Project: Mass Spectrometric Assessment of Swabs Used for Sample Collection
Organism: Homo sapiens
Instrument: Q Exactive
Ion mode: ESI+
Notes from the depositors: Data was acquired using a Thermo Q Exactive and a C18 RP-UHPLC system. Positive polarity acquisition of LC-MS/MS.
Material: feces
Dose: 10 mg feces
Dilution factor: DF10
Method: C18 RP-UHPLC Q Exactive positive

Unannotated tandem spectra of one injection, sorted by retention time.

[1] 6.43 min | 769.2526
ion 84.9598: 65
ion 105.0335: 416
ion 163.0755: 259
ion 179.0020: 34
ion 197.0122: 291
ion 215.0226: 121
ion 305.0682: 57
ion 323.0797: 32
ion 381.0998: 96
ion 399.1109: 101
ion 427.1066: 999
ion 428.1084: 86
ion 445.1159: 63

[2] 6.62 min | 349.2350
ion 60.9928: 21
ion 90.9765: 102
ion 95.0854: 26
ion 103.9111: 22
ion 123.1389: 24
ion 201.0863: 126
ion 308.2446: 53
ion 308.7498: 27
ion 349.2349: 999

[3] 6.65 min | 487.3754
ion 57.0704: 32
ion 67.0546: 21
ion 71.0860: 35
ion 85.1013: 24
ion 87.0444: 43
ion 89.0598: 40
ion 91.0546: 34
ion 93.0699: 23
ion 95.0857: 74
ion 103.0393: 28
ion 105.0702: 20
ion 107.0854: 29
ion 119.0856: 23
ion 121.0646: 24
ion 133.1012: 39
ion 218.0158: 22
ion 365.1498: 32
ion 383.1579: 85
ion 401.1671: 999
ion 419.1776: 726
ion 419.2295: 30
ion 424.1838: 27
ion 437.1889: 85
ion 442.1949: 29
ion 447.3507: 23
ion 487.3782: 957

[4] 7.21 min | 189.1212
ion 88.9528: 71
ion 108.8482: 55
ion 116.9577: 60
ion 118.9494: 230
ion 119.9572: 230
ion 120.9649: 628
ion 121.9729: 999
ion 136.9597: 399
ion 137.9674: 121
ion 148.0870: 148
ion 149.0231: 241
ion 162.0547: 59
ion 165.9629: 117
ion 172.0875: 95

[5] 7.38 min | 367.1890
ion 116.9720: 484
ion 116.9844: 254
ion 131.0003: 155
ion 140.0003: 138
ion 143.0001: 149
ion 145.0160: 157
ion 157.0158: 128
ion 158.9954: 313
ion 167.0368: 112
ion 170.9952: 148
ion 173.0108: 525
ion 174.9900: 671
ion 177.0055: 479
ion 181.0523: 237
ion 185.0106: 129
ion 187.0264: 149
ion 189.0056: 715
ion 191.0212: 220
ion 199.0265: 108
ion 203.0210: 155
ion 285.1362: 161
ion 303.1460: 999
ion 304.1493: 57
ion 321.1573: 814
ion 322.1605: 54
ion 326.1628: 106
ion 339.1673: 408
ion 344.1730: 134

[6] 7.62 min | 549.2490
ion 89.9485: 55
ion 133.9600: 64
ion 230.0014: 55
ion 521.2576: 93
ion 549.2505: 999

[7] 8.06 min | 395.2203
ion 105.0517: 67
ion 116.9719: 435
ion 116.9846: 129
ion 131.0006: 90
ion 143.0005: 98
ion 145.0160: 107
ion 157.0157: 144
ion 158.9950: 384
ion 167.0372: 83
ion 170.9957: 271
ion 171.0320: 79
ion 173.0110: 667
ion 174.9898: 843
ion 177.0055: 544
ion 181.0518: 160
ion 185.0106: 131
ion 187.0274: 106
ion 189.0058: 912
ion 191.0215: 135
ion 195.0679: 93
ion 199.0267: 85
ion 203.0210: 103
ion 209.0839: 90
ion 313.1662: 380
ion 331.1784: 999
ion 349.1888: 822
ion 354.1945: 80
ion 367.1989: 125

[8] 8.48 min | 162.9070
ion 105.0335: 999
ion 121.0760: 32
ion 122.0715: 101
ion 123.0789: 68
ion 136.0861: 43
ion 140.0817: 23

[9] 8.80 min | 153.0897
ion 78.9989: 66
ion 79.9966: 68
ion 88.0043: 999
ion 89.0020: 951
ion 90.0004: 68
ion 97.0096: 711
ion 98.0073: 597
ion 99.0059: 66
ion 100.0143: 303
ion 101.0110: 252
ion 106.0149: 37
ion 107.0125: 51
ion 109.0189: 58
ion 110.0163: 52
ion 110.0712: 73
ion 111.0202: 311
ion 111.0671: 47
ion 111.0914: 44
ion 112.0179: 281
ion 115.9641: 297
ion 116.9726: 38
ion 117.9595: 244
ion 118.9673: 45
ion 124.0871: 41
ion 133.9745: 168
ion 135.9702: 140
ion 138.9802: 99
ion 140.9755: 95
